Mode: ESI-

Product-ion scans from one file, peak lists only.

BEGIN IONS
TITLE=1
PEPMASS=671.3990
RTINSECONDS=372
152.996 1
202.079 13
203.082 2
255.232 3
608.402 14
671.396 100
END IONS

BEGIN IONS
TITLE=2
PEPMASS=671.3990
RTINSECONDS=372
255.233 35
635.422 23
671.406 100
END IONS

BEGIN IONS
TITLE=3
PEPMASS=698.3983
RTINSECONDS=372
88.988 100
202.079 8
608.404 17
698.395 17
END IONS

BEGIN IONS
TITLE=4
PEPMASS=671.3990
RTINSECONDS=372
504.310 4
505.313 1
540.331 19
541.334 5
608.402 9
609.405 3
644.380 13
645.383 5
646.378 5
647.381 2
654.409 64
655.412 25
656.415 5
671.399 100
END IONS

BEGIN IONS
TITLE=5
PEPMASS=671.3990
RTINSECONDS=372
202.079 13
203.083 2
255.232 1
313.188 1
327.204 1
391.226 1
483.355 1
608.276 1
608.402 16
609.409 1
671.398 100
END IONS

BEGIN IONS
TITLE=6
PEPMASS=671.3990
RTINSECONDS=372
202.079 16
203.083 2
255.232 1
327.205 2
341.221 2
391.224 1
483.356 1
608.404 18
609.405 1
671.398 100
END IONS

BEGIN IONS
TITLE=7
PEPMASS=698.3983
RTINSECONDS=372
88.988 100
608.403 24
698.393 17
END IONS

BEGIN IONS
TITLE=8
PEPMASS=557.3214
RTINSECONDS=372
61.988 100
202.079 6
557.319 50
END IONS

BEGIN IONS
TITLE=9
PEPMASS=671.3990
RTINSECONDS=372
202.079 10
203.082 2
255.232 1
483.354 1
608.402 14
609.402 1
671.398 100
END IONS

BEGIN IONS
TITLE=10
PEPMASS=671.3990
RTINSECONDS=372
202.079 6
327.204 1
608.403 13
671.398 100
END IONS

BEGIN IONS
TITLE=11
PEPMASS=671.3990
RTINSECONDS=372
635.422 19
671.392 100
END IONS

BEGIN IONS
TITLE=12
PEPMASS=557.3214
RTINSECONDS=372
61.988 100
202.079 6
557.319 47
END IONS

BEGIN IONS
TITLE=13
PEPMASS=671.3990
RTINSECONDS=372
202.079 12
203.082 2
327.204 1
483.355 1
608.403 13
609.405 1
671.399 100
END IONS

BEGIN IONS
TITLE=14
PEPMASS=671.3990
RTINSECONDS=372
74.601 5
202.079 3
608.403 14
671.398 100
END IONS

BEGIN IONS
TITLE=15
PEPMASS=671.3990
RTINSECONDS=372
202.079 23
608.402 12
671.399 100
END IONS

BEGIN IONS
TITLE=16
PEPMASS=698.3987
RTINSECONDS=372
504.310 10
505.313 3
608.402 5
644.380 10
645.383 3
646.378 3
654.409 33
655.412 12
656.414 3
671.399 100
672.402 37
673.404 9
698.399 3
END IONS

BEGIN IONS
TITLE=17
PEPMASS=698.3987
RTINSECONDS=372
88.988 100
202.079 6
608.403 17
698.400 17
END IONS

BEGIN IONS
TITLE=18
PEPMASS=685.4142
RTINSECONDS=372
202.079 6
355.235 4
622.418 12
639.417 4
685.414 100
END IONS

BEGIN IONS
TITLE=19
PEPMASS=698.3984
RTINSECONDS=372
88.988 100
202.079 7
608.403 18
698.396 17
END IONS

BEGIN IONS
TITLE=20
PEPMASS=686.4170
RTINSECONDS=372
202.079 11
623.421 11
640.372 11
686.417 100
END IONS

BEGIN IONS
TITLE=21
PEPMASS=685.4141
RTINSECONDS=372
202.079 100
639.417 59
END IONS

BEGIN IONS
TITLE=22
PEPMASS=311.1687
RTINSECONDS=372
311.169 100
END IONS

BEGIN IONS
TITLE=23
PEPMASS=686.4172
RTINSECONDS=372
202.079 11
623.422 11
640.374 72
686.417 100
END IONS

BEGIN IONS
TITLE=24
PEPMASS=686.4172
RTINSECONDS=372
202.079 10
623.422 13
640.372 50
686.417 100
END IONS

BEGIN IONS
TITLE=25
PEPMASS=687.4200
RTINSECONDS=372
641.378 34
687.420 100
END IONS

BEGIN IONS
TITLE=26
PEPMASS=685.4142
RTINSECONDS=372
202.079 8
622.418 14
639.418 13
685.414 100
END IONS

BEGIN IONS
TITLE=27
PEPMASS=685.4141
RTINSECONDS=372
644.380 30
645.383 11
646.377 10
647.380 3
654.409 100
655.412 38
656.414 9
668.424 28
669.428 10
670.431 4
685.414 78
END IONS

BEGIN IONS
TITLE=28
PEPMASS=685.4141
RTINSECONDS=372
202.079 9
355.235 4
622.418 11
639.416 9
685.414 100
END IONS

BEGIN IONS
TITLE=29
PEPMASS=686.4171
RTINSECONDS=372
654.409 100
655.412 38
656.414 9
668.424 28
669.428 10
670.431 4
686.417 29
END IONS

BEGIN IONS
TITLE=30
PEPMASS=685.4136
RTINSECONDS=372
202.079 79
622.418 61
639.416 100
END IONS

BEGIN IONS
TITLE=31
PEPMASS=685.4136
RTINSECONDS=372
202.079 100
622.414 49
END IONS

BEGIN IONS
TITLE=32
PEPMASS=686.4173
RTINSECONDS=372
202.079 92
640.373 100
END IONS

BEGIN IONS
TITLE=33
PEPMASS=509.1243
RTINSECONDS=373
509.124 100
END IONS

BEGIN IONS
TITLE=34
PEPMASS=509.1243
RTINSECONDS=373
202.079 3
254.059 100
255.062 2
509.124 50
END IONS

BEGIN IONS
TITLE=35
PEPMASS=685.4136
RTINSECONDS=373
202.079 21
622.415 13
640.374 7
685.410 100
END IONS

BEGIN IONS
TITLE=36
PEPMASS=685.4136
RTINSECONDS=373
202.079 18
622.417 13
639.417 25
685.413 100
END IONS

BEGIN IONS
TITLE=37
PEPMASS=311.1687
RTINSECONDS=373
202.079 4
311.169 100
END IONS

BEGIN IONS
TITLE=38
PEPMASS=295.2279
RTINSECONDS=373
295.228 100
END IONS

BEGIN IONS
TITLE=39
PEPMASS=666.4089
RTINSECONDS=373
620.403 100
END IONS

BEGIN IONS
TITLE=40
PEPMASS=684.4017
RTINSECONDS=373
202.079 94
638.414 100
END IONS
